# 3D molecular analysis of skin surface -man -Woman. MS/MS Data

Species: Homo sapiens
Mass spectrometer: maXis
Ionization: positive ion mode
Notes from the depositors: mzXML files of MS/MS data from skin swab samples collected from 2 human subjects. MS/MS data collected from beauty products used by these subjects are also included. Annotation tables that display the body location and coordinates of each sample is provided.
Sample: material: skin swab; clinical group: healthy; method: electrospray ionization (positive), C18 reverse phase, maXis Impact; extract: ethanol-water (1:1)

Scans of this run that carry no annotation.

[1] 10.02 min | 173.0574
strong (>30%): 93.0140
medium (5-30%): 131.0729 155.1619

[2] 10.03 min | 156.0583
strong (>30%): 110.0742
medium (5-30%): 93.0467 95.0634 143.9981 154.1252

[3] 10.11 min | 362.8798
strong (>30%): 129.9886 158.9658 226.9533 360.1967 361.0809 361.1499
medium (5-30%): 157.9882 227.0055 302.8506 319.2602 360.1324

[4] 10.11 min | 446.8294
strong (>30%): 242.9277 381.2948 443.9993
medium (5-30%): 129.9886 160.0232 226.9559 243.9348 243.9566 311.0188 405.3186 444.2593 445.2581 445.2917 445.3211

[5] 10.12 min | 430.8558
strong (>30%): 226.9534
medium (5-30%): 150.0175 158.9683 227.9570 228.9529 255.9805 362.9344 394.2380 428.3651 428.7400 428.9749 429.1810 429.3088 429.3443

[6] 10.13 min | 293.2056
strong (>30%): 160.1339
medium (5-30%): 90.9796 112.1160 142.1258 143.8454 158.9706 160.1013 161.1392 166.0217 226.1280 226.9511 260.1362 274.2092 274.8720
